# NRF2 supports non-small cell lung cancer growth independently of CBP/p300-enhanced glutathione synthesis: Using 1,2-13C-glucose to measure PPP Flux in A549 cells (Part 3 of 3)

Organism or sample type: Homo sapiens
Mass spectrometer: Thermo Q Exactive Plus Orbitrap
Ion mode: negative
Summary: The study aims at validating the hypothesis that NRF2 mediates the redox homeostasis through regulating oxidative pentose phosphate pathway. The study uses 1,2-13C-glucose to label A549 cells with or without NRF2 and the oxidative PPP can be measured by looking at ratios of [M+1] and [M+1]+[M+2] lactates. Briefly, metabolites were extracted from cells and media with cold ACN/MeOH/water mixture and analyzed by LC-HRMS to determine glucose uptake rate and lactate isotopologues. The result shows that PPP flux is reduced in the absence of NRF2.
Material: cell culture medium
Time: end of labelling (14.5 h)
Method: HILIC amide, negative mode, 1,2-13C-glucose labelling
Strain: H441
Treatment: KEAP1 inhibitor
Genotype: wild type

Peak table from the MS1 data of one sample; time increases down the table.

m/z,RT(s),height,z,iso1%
427.971,256,1.3e6,-,-
135.944,256,9.3e5,-,-
112.954,256,7.8e5,-,-
98.955,256,7.3e5,-,-
213.481,256,7.1e5,2,26
240.066,256,5.1e5,1,25
338.795,256,4.5e5,-,-
216.853,256,4.0e5,-,-
334.798,256,3.8e5,-,-
237.952,256,3.2e5,-,-
406.024,256,2.5e5,-,-
336.795,256,2.5e5,-,-
171.029,256,2.0e5,-,-
129.018,256,2.0e5,-,-
82.012,256,1.8e5,-,-
267.030,256,1.4e5,-,-
410.574,256,1.3e5,-,-
98.963,256,1.3e5,-,-
314.847,256,1.2e5,-,-
324.914,256,1.0e5,-,-
218.942,256,1.0e5,-,-
297.153,256,1.0e5,-,-
127.075,256,9.0e4,-,-
177.902,256,8.5e4,-,-
373.083,256,7.9e4,-,-
134.893,256,1.3e6,-,-
192.911,256,1.1e6,-,-
175.024,256,9.9e5,-,-
95.951,256,8.9e5,-,-
196.902,256,8.1e5,-,-
311.020,256,8.0e5,1,23
121.028,256,7.9e5,-,-
340.796,256,5.5e5,-,-
174.936,256,4.4e5,-,-
337.796,256,3.8e5,-,-
136.890,256,3.7e5,-,-
137.939,256,3.2e5,-,-
420.092,256,3.1e5,-,-
112.936,256,2.9e5,-,-
339.796,256,2.7e5,-,-
342.798,256,2.5e5,-,-
273.891,256,2.5e5,-,-
143.914,256,2.2e5,-,-
200.944,256,2.2e5,-,-
216.909,256,2.0e5,-,-
433.068,256,1.8e5,-,-
276.931,256,1.7e5,-,-
311.169,256,1.7e5,-,-
191.486,256,1.5e5,-,-
124.990,256,1.5e5,-,-
380.842,256,1.5e5,-,-
249.097,256,1.4e5,-,-
97.958,256,1.3e5,-,-
238.950,256,1.3e5,-,-
157.013,256,1.3e5,-,-
325.184,256,1.3e5,-,-
745.131,256,1.3e5,-,-
135.894,256,1.2e5,-,-
187.024,256,1.1e5,-,-
270.926,256,1.1e5,-,-
118.941,256,1.0e5,-,-
381.843,256,8.4e4,-,-
420.902,256,8.1e4,-,-
252.947,256,8.0e4,-,-
356.550,256,1.1e6,1,9
234.872,256,9.6e5,-,-
273.883,256,8.2e5,-,-
242.872,256,6.6e5,-,-
159.893,256,3.8e5,-,-
99.924,256,3.4e5,-,-
556.599,256,3.3e5,2,47
178.962,256,3.2e5,-,-
274.880,256,2.9e5,-,-
161.913,256,2.6e5,-,-
173.003,256,2.5e5,-,-
318.848,256,1.9e5,-,-
157.005,256,1.8e5,-,-
334.054,256,1.7e5,-,-
409.075,256,1.4e5,-,-
402.577,256,1.2e5,-,-
246.936,256,1.1e5,-,-
164.010,256,1.1e5,-,-
260.873,256,9.9e4,-,-
265.148,256,9.6e4,-,-
336.859,256,9.5e4,-,-
199.987,256,8.3e4,-,-
317.848,256,8.1e4,-,-
208.934,256,1.2e6,-,-
114.933,256,1.2e6,-,-
118.926,256,7.2e5,-,-
410.083,256,7.0e5,2,42
210.931,256,4.5e5,-,-
350.860,256,3.5e5,-,-
286.912,256,2.2e5,-,-
364.562,256,1.7e5,2,41
290.894,256,1.5e5,-,-
284.919,256,1.4e5,-,-
353.041,256,1.4e5,-,-
371.399,256,1.4e5,-,-
418.583,256,1.3e5,-,-
234.958,256,1.2e5,-,-
209.934,256,1.2e5,-,-
130.956,256,1.2e5,-,-
417.575,256,1.1e5,-,-
271.046,256,9.8e4,-,-
241.870,256,9.4e4,-,-
358.934,256,9.2e4,-,-
109.039,256,9.2e4,-,-
213.707,256,7.7e4,-,-
370.730,257,5.0e5,-,-
364.070,257,3.9e5,2,36
282.719,257,1.8e5,-,-
250.981,257,1.2e5,-,-
391.908,257,1.1e5,-,-
315.928,257,1.1e5,-,-
321.064,257,9.7e4,-,-
313.931,257,6.4e5,-,-
278.000,257,5.0e5,-,-
228.370,257,2.8e5,-,-
398.124,257,2.2e5,-,-
367.040,257,1.8e5,-,-
348.042,257,1.7e5,-,-
248.846,257,1.6e5,-,-
354.551,257,1.0e5,-,-
199.097,257,7.6e4,-,-
94.979,257,1.0e6,-,-
383.053,257,1.8e5,-,-
425.123,257,1.3e5,-,-
302.055,257,1.2e5,-,-
130.991,257,1.2e5,-,-
176.016,257,7.6e4,-,-
133.922,257,7.5e4,-,-
114.935,257,8.0e5,-,-
282.384,257,2.4e5,-,-
115.919,257,2.4e5,-,-
198.990,257,1.1e5,-,-
378.058,257,8.6e4,-,-
375.061,257,7.9e4,-,-
173.957,258,5.1e5,-,-
155.946,258,9.3e4,-,-
216.992,258,7.8e4,-,-
435.071,258,1.8e5,-,-
256.961,258,1.6e5,-,-
421.074,258,1.4e5,-,-
383.555,258,1.0e5,-,-
233.978,258,9.0e4,-,-
232.924,258,8.0e5,-,-
125.899,258,3.0e5,-,-
354.050,258,2.1e5,-,-
350.028,258,2.0e5,-,-
289.712,258,1.7e5,-,-
410.049,258,1.6e5,-,-
233.924,258,1.4e5,-,-
234.975,258,1.2e5,-,-
234.921,258,1.1e5,-,-
62.003,258,1.1e5,-,-
105.018,258,1.1e5,-,-
292.891,258,9.7e4,-,-
101.980,258,2.2e5,-,-
339.904,258,1.5e5,-,-
249.101,258,1.3e5,-,-
184.937,258,1.1e5,-,-
83.024,259,8.5e5,-,-
148.969,259,1.2e5,-,-
119.946,259,1.0e5,-,-
193.921,259,9.7e4,-,-
137.023,259,8.5e4,-,-
103.955,259,1.2e5,-,-
112.014,259,8.9e4,-,-
129.975,259,6.9e5,-,-
134.046,259,5.1e5,-,-
120.015,259,3.5e5,-,-
149.944,259,1.8e5,-,-
284.990,259,1.5e5,-,-
117.000,259,1.3e5,-,-
123.011,260,1.3e5,-,-
330.976,260,8.7e4,-,-
265.075,260,1.3e6,-,-
215.014,260,1.1e6,-,-
125.004,260,4.3e5,-,-
294.982,260,3.9e5,-,-
180.037,260,3.2e5,-,-
165.022,260,2.8e5,-,-
222.030,260,2.5e5,-,-
351.112,260,2.3e5,-,-
295.085,260,2.0e5,-,-
197.048,260,2.0e5,-,-
85.028,260,1.7e5,-,-
293.176,260,1.4e5,-,-
297.280,260,1.4e5,-,-
365.032,260,1.4e5,-,-
112.984,260,5.2e5,-,-
225.994,260,3.1e5,-,-
217.011,260,2.9e5,-,-
197.092,260,2.9e5,-,-
300.009,260,2.8e5,-,-
523.001,260,2.6e5,-,-
129.004,260,2.3e5,-,-
492.990,260,2.2e5,-,-
403.000,260,1.4e5,-,-
249.025,261,6.3e5,-,-
440.998,261,3.7e5,-,-
276.992,261,3.2e5,-,-
127.995,261,3.2e5,-,-
427.018,261,3.1e5,-,-
194.988,261,2.1e5,-,-
142.243,261,2.0e5,-,-
139.803,261,2.0e5,-,-
109.985,261,2.0e5,-,-
307.997,261,2.0e5,-,-
70.338,261,1.4e5,-,-
366.993,261,1.4e5,-,-
76.256,261,1.4e5,-,-
159.065,261,1.2e5,-,-
289.049,261,1.1e5,-,-
715.039,261,1.3e6,1,19
619.020,261,8.6e5,-,-
545.015,261,4.5e5,-,-
263.012,261,4.3e5,-,-
345.015,261,4.0e5,-,-
61.227,261,4.0e5,-,-
701.023,261,3.7e5,-,-
656.996,261,3.4e5,-,-
358.995,261,3.0e5,-,-
627.018,261,2.6e5,-,-
509.022,261,2.5e5,-,-
130.930,261,2.1e5,-,-
135.019,261,1.8e5,-,-
266.078,261,1.3e5,-,-
463.012,261,1.1e6,-,-
797.041,261,3.0e5,-,-
288.008,261,1.9e5,-,-
95.980,261,1.7e5,-,-
605.004,261,1.7e5,-,-
386.779,261,1.5e5,-,-
175.042,261,1.2e5,-,-
371.052,261,1.2e5,-,-
207.045,261,1.0e5,-,-
181.008,261,1.2e6,-,-
128.003,261,6.5e5,-,-
327.057,261,4.8e5,-,-
283.028,261,2.7e5,-,-
142.995,261,2.1e5,-,-
206.004,261,2.0e5,-,-
574.993,261,2.0e5,-,-
116.971,261,1.9e5,-,-
346.260,261,1.6e5,-,-
376.985,261,1.6e5,-,-
320.997,261,1.4e5,-,-
171.027,261,1.4e5,-,-
225.023,262,7.1e5,-,-
114.935,262,5.3e5,-,-
145.049,262,3.5e5,-,-
82.002,262,3.3e5,-,-
422.149,262,2.5e5,-,-
410.987,262,2.4e5,-,-
139.804,262,2.1e5,-,-
267.090,262,1.0e6,-,-
122.021,262,2.8e5,-,-
254.961,262,2.8e5,-,-
137.026,262,2.7e5,-,-
147.945,262,4.3e5,-,-
103.955,262,1.3e5,-,-
248.848,262,1.1e5,-,-
95.024,262,9.4e4,-,-
129.975,262,7.9e5,-,-
69.008,262,2.0e5,-,-
213.149,263,1.4e5,-,-
88.039,263,1.2e5,-,-
183.138,263,9.8e4,-,-
83.024,263,7.1e5,-,-
149.944,263,1.8e5,-,-
269.248,263,1.7e5,-,-
157.970,263,1.6e5,-,-
381.881,263,1.4e5,-,-
171.957,263,7.6e4,-,-
148.969,263,1.4e5,-,-
249.100,263,1.3e5,-,-
112.014,263,1.0e5,-,-
325.311,263,1.0e5,-,-
320.047,263,8.2e4,-,-
101.980,263,3.0e5,-,-
101.060,263,1.4e5,-,-
137.034,263,9.8e4,-,-
114.935,264,8.0e5,-,-
135.944,264,5.0e5,-,-
364.070,264,3.7e5,-,-
96.975,264,3.7e5,-,-
163.518,264,2.8e5,-,-
174.992,264,2.0e5,-,-
421.576,264,1.2e5,-,-
114.018,264,1.1e5,-,-
386.544,264,1.0e5,-,-
255.196,264,9.1e4,-,-
96.008,264,8.6e4,-,-
155.063,264,7.6e4,-,-
123.901,264,6.9e5,-,-
410.083,264,5.0e5,2,47
125.899,264,2.7e5,-,-
143.020,265,4.8e5,-,-
343.059,265,3.7e5,-,-
169.876,265,2.4e5,-,-
424.081,265,1.9e5,-,-
248.960,265,1.7e5,-,-
284.056,265,1.6e5,-,-
174.933,265,1.2e5,-,-
364.572,265,1.0e5,-,-
367.040,265,8.5e4,-,-
144.065,265,8.1e4,-,-
116.933,265,3.6e5,-,-
116.887,265,7.9e4,-,-
205.514,265,1.5e5,-,-
163.051,265,7.8e4,-,-
153.006,265,3.0e5,-,-
169.876,265,2.6e5,-,-
158.992,265,1.0e5,-,-
117.927,266,1.3e6,-,-
175.503,266,1.8e5,-,-
121.023,266,1.0e5,-,-
155.063,266,8.0e4,-,-
88.987,266,3.1e5,-,-
197.060,266,1.6e5,-,-
212.995,266,1.6e5,-,-
240.870,266,1.6e5,-,-
184.052,266,9.4e4,-,-
129.026,266,9.3e4,-,-
121.040,266,9.0e4,-,-
242.873,266,8.2e4,-,-
310.036,266,3.0e5,1,21
206.500,266,2.5e5,-,-
378.386,266,1.8e5,-,-
248.962,266,1.5e5,-,-
238.870,266,8.8e4,-,-
351.012,266,1.1e6,1,19
175.002,266,8.9e5,-,-
205.012,266,6.2e5,-,-
241.050,266,5.1e5,1,18
356.049,266,4.2e5,1,15
135.970,266,3.9e5,-,-
419.089,266,3.0e5,-,-
147.962,266,9.4e4,-,-
97.039,266,7.8e4,-,-
240.042,266,7.7e4,-,-
130.929,266,7.6e4,-,-
212.979,267,1.1e6,-,-
285.040,267,8.4e5,1,19
167.877,267,3.5e5,-,-
234.872,267,1.2e5,-,-
156.981,267,1.0e5,-,-
316.982,267,9.2e4,-,-
82.258,267,9.1e4,-,-
267.030,267,7.9e4,-,-
158.988,267,7.8e4,-,-
110.035,267,7.8e4,-,-
176.842,267,7.5e4,-,-
213.974,267,1.4e5,-,-
383.881,267,1.1e5,-,-
137.026,267,9.4e4,-,-
237.871,267,9.2e4,-,-
407.008,267,8.1e4,-,-
116.933,267,3.9e5,-,-
256.236,267,1.5e5,-,-
332.038,267,1.4e5,-,-
216.899,267,8.2e4,-,-
146.962,267,7.5e4,-,-
363.554,268,3.0e5,2,49
356.550,268,2.2e5,-,-
171.873,268,1.6e5,-,-
248.846,268,1.4e5,-,-
125.899,268,2.4e5,-,-
115.919,268,2.3e5,-,-
356.058,268,8.4e4,-,-
169.876,268,2.9e5,-,-
339.904,268,2.1e5,-,-
146.907,268,1.7e5,-,-
141.022,268,1.7e5,-,-
164.003,268,1.4e5,-,-
169.992,268,9.7e4,-,-
105.018,268,9.1e4,-,-
297.153,268,7.9e4,-,-
386.544,269,1.4e5,-,-
276.582,269,1.1e5,-,-
162.892,269,1.0e5,-,-
131.034,269,9.6e4,-,-
330.051,269,9.5e4,-,-
68.013,269,9.2e4,-,-
329.224,269,8.3e4,-,-
110.023,269,8.1e4,-,-
557.593,269,8.1e4,-,-
281.248,269,7.5e4,-,-
375.553,269,9.5e5,2,48
219.007,269,1.9e5,-,-
372.062,269,1.7e5,-,-
730.131,269,1.6e5,-,-
371.727,269,1.4e5,-,-
109.039,269,9.3e4,-,-
164.079,269,1.1e5,-,-
417.072,269,4.5e5,-,-
355.557,269,1.9e5,-,-
243.040,269,1.4e5,-,-
